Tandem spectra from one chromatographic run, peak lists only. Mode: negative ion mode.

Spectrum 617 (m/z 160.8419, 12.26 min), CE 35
strong (>30%): 134.013 116.994 142.965 129.919 142.051
medium (5-30%): 92.929

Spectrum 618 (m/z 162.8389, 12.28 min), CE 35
strong (>30%): 118.914 144.001 99.950 114.092
medium (5-30%): 131.941 144.859 118.003 94.993 125.970

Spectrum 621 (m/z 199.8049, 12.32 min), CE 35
strong (>30%): 180.989 170.085 182.017 155.996
medium (5-30%): 170.897 183.960 162.927 172.011 155.000 152.932 127.884 86.113

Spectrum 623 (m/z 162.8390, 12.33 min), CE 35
strong (>30%): 118.930 144.166
medium (5-30%): 113.912 118.031 100.002 72.000 135.078 84.909 144.816
weak (<5%): 142.943 99.010

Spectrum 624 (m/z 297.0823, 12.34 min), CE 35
strong (>30%): 237.124 279.082
medium (5-30%): 160.974
weak (<5%): 219.136

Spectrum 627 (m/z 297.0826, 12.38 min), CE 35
strong (>30%): 237.063 279.169
medium (5-30%): 161.018
weak (<5%): 281.247 252.942 179.049

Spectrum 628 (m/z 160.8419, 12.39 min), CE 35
strong (>30%): 92.906 141.910 143.078 113.980

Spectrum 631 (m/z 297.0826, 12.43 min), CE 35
strong (>30%): 237.084 279.125
medium (5-30%): 160.938 253.181
weak (<5%): 283.123 100.864

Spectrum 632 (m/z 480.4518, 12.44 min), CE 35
strong (>30%): 441.748 461.853 433.876 435.861 434.884 444.770 318.087
medium (5-30%): 408.127

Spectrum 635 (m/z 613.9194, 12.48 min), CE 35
strong (>30%): 586.554 524.159 446.191 270.298 578.087 569.797
medium (5-30%): 595.449

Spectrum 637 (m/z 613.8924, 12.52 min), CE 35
strong (>30%): 595.301 577.190 386.192 526.995 595.954
medium (5-30%): 523.650 567.968 604.310 531.879

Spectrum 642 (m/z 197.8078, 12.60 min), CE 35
strong (>30%): 153.136 167.161 135.819 141.025 141.929 168.129
medium (5-30%): 126.157 180.087 182.923 153.959

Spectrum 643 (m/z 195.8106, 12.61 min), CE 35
strong (>30%): 167.025 151.920 151.165 176.924 129.068 178.982 123.898
medium (5-30%): 165.831 148.989

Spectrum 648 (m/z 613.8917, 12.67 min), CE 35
strong (>30%): 595.894 539.653 567.822 569.306 528.175 567.025

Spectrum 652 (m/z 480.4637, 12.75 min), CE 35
strong (>30%): 470.767
medium (5-30%): 460.703 433.282 406.875 399.989 463.076 433.914 465.750 434.928

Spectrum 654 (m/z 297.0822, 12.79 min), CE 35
strong (>30%): 237.101
medium (5-30%): 282.288 279.090 283.028 253.195 250.889 219.092

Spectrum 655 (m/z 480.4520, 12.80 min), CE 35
strong (>30%): 435.055 433.841 461.901 442.089 462.978 418.861 359.939 403.954 443.977 451.536 448.527
medium (5-30%): 411.904 436.142 420.777

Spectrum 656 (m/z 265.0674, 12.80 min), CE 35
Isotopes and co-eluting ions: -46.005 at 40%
strong (>30%): 219.073
medium (5-30%): 247.294 220.986 228.984 230.008 202.082 227.915
weak (<5%): 248.078 110.916 237.154 139.124

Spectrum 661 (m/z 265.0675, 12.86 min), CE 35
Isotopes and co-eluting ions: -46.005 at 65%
strong (>30%): 218.960
medium (5-30%): 220.789 246.888 247.880 129.076 229.899 196.899
weak (<5%): 181.039

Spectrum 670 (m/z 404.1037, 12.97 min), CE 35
strong (>30%): 385.873
medium (5-30%): 260.007 384.087 380.834 335.890 359.990 325.016 386.771 357.779 224.062

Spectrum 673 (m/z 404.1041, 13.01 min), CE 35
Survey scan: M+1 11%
strong (>30%): 358.179 376.079 386.062 386.976 360.985
medium (5-30%): 242.897 378.019 373.353 368.226 316.849 341.287

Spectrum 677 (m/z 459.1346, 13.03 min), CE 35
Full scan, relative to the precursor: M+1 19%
strong (>30%): 399.199
medium (5-30%): 381.071 441.194
weak (<5%): 221.265 149.174

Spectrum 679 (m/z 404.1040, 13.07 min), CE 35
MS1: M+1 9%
strong (>30%): 385.891 358.930 377.047 242.046 296.880 257.201 384.190 345.866 358.200
medium (5-30%): 328.147 368.169

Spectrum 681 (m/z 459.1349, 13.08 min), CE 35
strong (>30%): 399.255
medium (5-30%): 381.214 412.882
weak (<5%): 221.036 218.955 424.148 225.161 413.817 414.794 344.964

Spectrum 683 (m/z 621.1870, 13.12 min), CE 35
strong (>30%): 561.140
medium (5-30%): 602.787 383.098 574.863 542.916
weak (<5%): 524.965 561.838 563.575 603.697

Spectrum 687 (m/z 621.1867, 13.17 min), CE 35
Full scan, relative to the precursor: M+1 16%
strong (>30%): 561.256
medium (5-30%): 603.136 543.243 558.389
weak (<5%): 383.335 531.764 574.985

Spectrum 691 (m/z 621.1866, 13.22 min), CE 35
strong (>30%): 561.257
medium (5-30%): 543.358 603.409 576.998 535.640 527.255 463.069
weak (<5%): 221.143 553.186 531.669 280.986

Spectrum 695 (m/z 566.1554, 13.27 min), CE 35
strong (>30%): 503.294 519.928 531.762 547.948 522.576
medium (5-30%): 542.351 548.646

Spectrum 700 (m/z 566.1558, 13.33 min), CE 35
strong (>30%): 534.315 520.055 544.298 474.944 492.406 529.424 502.768 550.844 548.187
medium (5-30%): 547.454 545.715 235.888 556.675

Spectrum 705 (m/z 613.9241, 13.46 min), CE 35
strong (>30%): 595.828 542.048 570.070 567.514 550.305 599.971
medium (5-30%): 554.850 573.360

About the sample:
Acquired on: LTQ-FT (Thermo Fisher Scientific)
Sample: blank or medium control
Data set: LC-MS analysis of parsley
